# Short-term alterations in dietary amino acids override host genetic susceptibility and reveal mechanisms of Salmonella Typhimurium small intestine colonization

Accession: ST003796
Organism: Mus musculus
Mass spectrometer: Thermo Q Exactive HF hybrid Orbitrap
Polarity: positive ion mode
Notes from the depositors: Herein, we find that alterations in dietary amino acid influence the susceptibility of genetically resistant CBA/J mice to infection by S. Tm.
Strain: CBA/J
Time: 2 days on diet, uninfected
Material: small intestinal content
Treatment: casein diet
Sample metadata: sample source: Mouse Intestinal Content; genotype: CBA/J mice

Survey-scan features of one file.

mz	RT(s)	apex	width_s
369.0783	479	5.3e5	5
259.1637	479	4.3e5	6
778.3396	479	4.1e5	4
598.3921	480	8.4e5	5
700.3506	481	5.1e5	4
417.1977	481	4.5e5	6
357.2494	481	2.6e6	18
551.2837	481	8.2e5	3
295.1845	481	1.0e6	5
398.2033	481	7.0e5	7
448.2588	481	7.9e5	5
306.1658	482	6.1e5	5
87.0557	482	1.8e6	6
315.1661	482	5.2e5	6
198.1238	482	1.8e6	5
456.3179	482	5.4e5	6
517.2997	482	1.2e6	3
148.0605	483	2.6e6	7
155.0427	483	1.7e6	5
116.0342	483	1.2e6	5
361.1715	483	5.9e5	20
375.1873	483	1.0e6	7
688.3871	483	4.9e5	4
601.3667	484	4.8e5	5
162.0761	485	2.1e6	10
654.8382	485	5.8e5	5
461.2142	485	1.7e6	5
349.1717	485	5.5e5	5
347.1924	485	1.3e6	5
411.2350	486	2.0e6	5
346.1720	486	4.4e5	6
162.0762	486	2.2e6	2
340.1979	486	2.2e6	5
423.2349	486	1.3e6	5
512.2829	487	4.5e5	5
162.0761	487	2.1e6	3
365.1054	487	1.5e6	5
398.2398	488	3.5e6	6
304.1503	488	1.3e6	5
534.3140	488	6.2e5	6
325.1128	488	4.2e5	6
795.4720	488	2.0e6	6
566.1698	488	7.2e5	5
248.1241	488	4.3e5	5
333.1920	488	2.2e6	5
226.0799	488	1.7e6	5
602.3330	488	6.1e5	6
397.2194	488	2.2e6	6
159.0765	489	2.9e6	2
289.1506	489	5.2e5	9
424.1801	489	6.9e5	6
278.1787	489	5.0e5	4
402.1982	490	1.1e6	5
221.1133	490	2.0e6	5
501.3394	490	1.0e6	6
332.1451	490	6.7e5	6
326.1822	490	2.7e6	8
508.2614	490	7.6e5	5
432.2085	490	4.2e5	12
462.2192	491	9.3e5	8
492.2300	491	2.5e6	5
198.0850	491	1.0e6	6
327.1854	491	4.2e5	7
162.0761	492	2.0e6	2
585.3718	492	1.6e6	6
391.1821	492	7.2e5	6
293.1894	492	7.8e5	6
110.0711	492	4.8e5	8
334.1607	492	2.1e6	6
205.0820	492	4.6e5	5
558.2868	493	1.0e6	8
435.2581	493	5.6e5	5
869.5086	494	6.9e5	7
716.3207	494	5.7e5	5
405.1981	494	2.6e6	5
501.1938	494	2.2e6	5
319.1611	494	1.0e6	6
523.1760	494	4.2e5	4
509.2721	494	7.7e5	5
292.1501	495	4.8e5	5
502.1976	495	4.4e5	4
345.1767	495	1.1e6	7
373.1716	495	7.8e5	8
406.2012	495	4.6e5	5
331.2338	496	1.8e6	4
431.2037	496	9.1e5	6
678.3817	496	7.2e5	6
393.1977	496	5.9e5	5
398.2033	496	5.5e5	5
513.3144	496	5.1e5	5
389.2505	496	4.4e5	8
109.0283	496	5.9e5	5
365.1739	496	5.8e5	5
633.8348	496	4.8e5	9
522.2028	497	3.6e6	5
551.2935	497	1.4e6	7
515.7746	497	1.1e6	5
664.3330	497	7.5e5	4
364.1211	497	6.5e5	4
534.3029	497	5.6e5	6
664.3549	497	5.5e5	5
499.3237	497	5.4e5	5
505.2798	497	4.8e5	4
441.2454	497	4.3e5	6
446.2972	497	1.2e6	5
342.1394	497	1.1e6	4
460.3127	497	6.2e5	5
85.0288	497	3.5e6	5
145.0496	497	3.0e6	5
97.0286	497	2.5e6	6
216.0632	497	2.3e6	5
127.0389	497	1.6e6	5
317.2182	497	2.0e6	5
381.1477	497	1.6e6	3
488.3079	497	8.3e5	5
359.2399	497	6.7e5	4
385.2555	498	1.5e6	28
523.2062	498	7.2e5	5
163.0601	498	6.8e5	5
347.1560	498	2.4e6	4
414.2709	498	2.0e6	6
416.2865	498	8.9e5	4
301.1505	498	6.7e5	7
441.1549	498	5.8e5	5
617.3615	498	9.1e5	4
686.2624	498	8.7e5	5
540.3140	498	7.7e5	4
442.2771	498	7.1e5	6
699.3854	498	6.1e5	6
345.2243	498	2.3e6	5
545.3291	498	1.3e6	5
612.8563	499	3.2e6	4
468.2564	499	8.6e5	4
519.2032	499	6.4e5	4
533.3081	499	5.6e5	7
464.2538	499	5.2e5	5
458.2971	499	4.5e5	6
375.1872	499	2.0e6	5
486.3033	499	5.4e5	7
585.3353	499	1.1e6	4
623.3146	499	4.2e5	8
383.2035	500	3.0e6	10
177.0870	500	2.3e6	8
219.1340	500	1.9e6	4
547.1980	500	4.2e5	7
515.3300	500	9.4e5	5
370.2083	500	6.2e5	7
306.1294	501	9.5e5	4
787.3827	501	7.1e5	4
541.1554	501	6.9e5	5
374.1556	501	5.5e5	6
487.2298	501	4.7e5	7
533.2565	501	4.3e5	5
371.2399	501	1.5e6	8
474.2922	501	1.0e6	5
706.3435	501	7.7e5	5
413.2141	501	4.8e5	6
417.2454	501	1.6e6	7
410.1645	501	7.3e5	5
251.0696	502	7.6e5	5
388.1823	502	6.8e5	7
340.1978	502	3.7e6	6
205.0820	502	2.7e6	6
231.0976	502	3.3e6	8
402.1876	502	8.2e5	5
803.3675	502	4.8e5	5
188.1758	503	2.3e6	5
481.2404	503	5.3e5	8
593.2775	503	1.1e6	5
531.3500	503	8.9e5	7
278.1063	503	5.0e5	6
708.8796	503	4.8e5	6
406.1931	503	4.8e5	5
510.2851	503	4.2e5	4
564.3319	504	5.5e5	5
259.0925	504	9.7e5	6
320.1451	504	5.1e5	8
428.2203	504	6.6e5	3
579.3166	504	6.8e5	4
354.2134	505	1.9e6	5
314.6741	505	7.0e5	5
397.2193	505	2.1e6	6
275.1348	505	8.2e5	6
288.2281	506	1.7e6	5
797.3473	506	5.0e5	5
325.1128	506	1.5e6	7
707.2214	506	1.5e6	7
403.1935	506	4.5e5	6
151.6256	506	1.2e6	5
333.1403	506	7.7e5	8
559.3646	506	7.5e5	5
473.3082	506	7.0e5	5
602.8194	506	5.6e5	6
366.1087	506	5.2e5	9
332.1451	507	4.8e5	13
230.1136	507	1.2e6	5
434.1881	507	4.4e5	5
558.3609	507	2.9e6	5
306.1594	507	1.5e6	5
235.0925	507	7.8e5	5
589.3556	507	6.1e5	5
512.2831	507	5.8e5	6
460.3128	507	5.5e5	6
187.0714	508	1.9e6	9
474.2671	508	5.9e5	8
428.2137	508	3.6e6	7
743.4044	508	6.9e5	5
372.2059	508	6.3e5	5
665.2987	508	4.2e5	4
186.0875	508	1.4e6	4
335.1560	508	5.5e5	4
428.2867	509	2.2e6	8
74.0236	509	1.0e6	6
205.1014	509	5.1e5	4
88.0397	509	2.8e6	6
278.1347	509	1.8e6	6
332.2371	509	8.5e5	5
288.6663	509	9.2e5	4
388.2553	509	8.3e5	6
682.2865	509	5.0e5	5
234.0973	509	7.1e5	15
187.1191	509	4.5e5	6
348.1401	510	1.7e6	4
116.0342	510	1.7e6	6
345.2496	510	6.2e5	4
287.1349	510	4.8e5	6
326.1822	510	3.0e6	7
319.1612	510	1.5e6	5
576.3253	510	5.2e5	5
402.2711	510	1.2e6	7
322.1608	510	9.6e5	4
252.1078	510	7.8e5	13
361.1716	510	1.3e6	5
312.1665	510	1.1e6	9
757.3722	510	8.8e5	13
600.8592	511	1.8e6	5
573.3244	511	8.5e5	5
323.6706	511	4.4e5	7
400.2400	512	1.3e6	5
722.3201	512	1.6e6	5
548.2829	512	6.6e5	5
425.2505	512	4.2e5	5
287.1172	512	1.7e6	5
398.2034	512	7.4e5	6
646.3882	512	5.8e5	5
646.3339	512	5.0e5	7
454.3023	512	4.6e5	16
376.2270	513	2.0e6	5
446.2244	513	5.4e5	8
343.2339	514	1.4e6	8
441.2092	514	5.9e5	6
475.2413	514	2.1e6	5
571.3198	514	1.9e6	6
383.2036	514	1.2e6	5
286.1635	514	4.6e5	5
458.2972	514	7.5e5	9
517.3110	514	4.9e5	5
384.1876	514	2.9e6	6
484.2014	514	1.5e6	5
455.2248	514	8.4e5	7
416.1597	514	7.0e5	5
278.1533	515	2.8e6	5
163.0714	515	2.1e6	4
499.7486	515	4.5e5	5
439.2243	515	3.0e6	6
490.2871	515	7.9e5	5
306.1295	515	6.3e5	6
529.3345	515	5.8e5	6
877.4411	515	2.2e6	5
472.2767	515	5.8e5	5
802.4666	516	8.0e5	5
401.7370	516	9.4e5	5
428.2616	516	8.1e5	8
585.3296	516	5.6e5	6
331.1611	516	1.6e6	8
446.2608	516	1.2e6	5
434.1869	516	1.1e6	5
471.2926	516	6.9e5	6
439.1421	516	6.5e5	5
346.1720	517	1.7e6	5
397.2194	517	2.3e6	6
441.2455	517	5.2e5	6
598.2814	517	5.6e5	4
347.2288	518	9.7e5	6
170.0924	518	4.3e5	9
389.2393	518	2.4e6	5
235.0925	519	2.6e6	5
418.2658	519	9.6e5	5
378.1505	519	6.2e5	5
525.3396	519	4.8e5	8
501.2302	519	4.2e5	5
190.0823	519	1.6e6	5
617.3616	519	1.2e6	4
256.0903	519	1.1e6	4
375.2349	519	6.7e5	5
488.3080	519	5.4e5	5
248.1241	519	3.1e6	4
212.0642	519	6.8e5	4
216.0980	519	6.4e5	5
217.0820	519	4.4e5	5
246.1813	519	2.5e6	1
204.0980	520	1.0e6	5
278.1346	520	5.7e5	5
433.7219	520	4.9e5	5
591.2733	520	4.8e5	4
440.2259	520	4.5e5	12
317.1455	520	4.8e5	12
460.2764	521	1.4e6	5
275.1348	521	5.9e5	5
284.0852	521	5.0e5	5
361.2444	521	2.9e6	10
571.2833	521	5.8e5	5
305.1455	521	5.9e5	12
340.1978	521	5.8e5	4
338.1821	522	1.8e6	6
358.1719	522	4.1e5	7
319.1400	522	1.9e6	5
259.0859	522	8.1e5	6
262.1034	522	3.0e6	6
175.1442	522	1.9e6	1
416.2614	522	1.8e6	6
607.2568	522	4.8e5	5
489.2302	523	5.1e5	5
319.1611	523	6.9e5	6
189.1347	523	1.0e6	5
185.1286	523	6.7e5	6
555.3192	523	7.4e5	5
356.1927	524	2.5e6	8
357.2494	524	8.5e5	7
179.1285	524	8.9e5	7
522.2406	524	7.7e5	5
369.2495	524	6.4e5	7
557.3294	524	4.6e5	5
394.1819	524	4.5e5	4
265.1295	524	4.3e5	6
188.1394	525	7.6e5	6
161.1285	525	1.3e6	5
432.2452	525	4.6e5	5
423.2236	526	6.5e5	5
278.1532	526	1.8e6	5
299.0849	526	6.8e5	6
1007.5212	526	6.7e5	10
130.0863	526	4.7e5	9
332.1563	527	4.7e5	4
189.1598	527	1.8e6	1
846.3937	527	4.6e5	6
351.1761	527	1.1e6	24
499.2986	527	7.7e5	6
445.2768	527	6.6e5	6
306.1295	527	5.9e5	13
304.1502	527	5.6e5	5
484.2514	528	6.6e5	6
163.0714	528	1.5e6	5
308.0910	528	1.2e6	5
145.0608	528	4.2e5	5
258.1084	528	1.0e6	7
217.0820	528	1.2e6	7
187.0714	528	4.3e5	5
310.1760	529	3.4e6	6
235.0925	529	2.1e6	5
1008.0228	529	6.4e5	11
204.0980	529	2.6e6	5
326.1822	529	2.0e6	5
542.2569	529	4.7e5	6
226.0798	529	4.2e5	5
272.1352	530	4.2e5	4
571.3451	530	9.0e5	5
205.0820	530	2.4e6	5
347.2288	530	3.0e6	5
312.1665	530	7.7e5	13
401.1600	530	7.1e5	4
377.1665	531	8.6e5	5
365.1054	531	1.1e6	6
221.0769	532	4.6e5	5
589.3305	532	7.2e5	5
414.2710	532	5.7e5	9
364.1349	532	7.8e5	6
249.1082	533	1.2e6	5
653.3503	533	5.6e5	5
556.2363	533	1.2e6	5
375.2351	533	1.1e6	8
375.2241	533	7.9e5	6
347.1561	533	1.4e6	5
510.2672	533	4.3e5	6
389.2394	534	1.2e6	5
263.0874	534	9.5e5	5
480.2566	534	4.4e5	8
444.2585	534	4.4e5	11
264.1191	534	8.7e5	6
434.2246	534	9.2e5	6
336.1401	534	8.1e5	5
383.2037	534	2.3e6	6
378.1507	534	7.5e5	6
712.8780	534	4.1e5	6
317.2184	535	1.2e6	6
418.2661	535	2.7e6	6
438.2348	535	9.5e5	5
472.2879	535	9.4e5	10
565.3087	535	4.3e5	5
406.1457	535	2.4e6	5
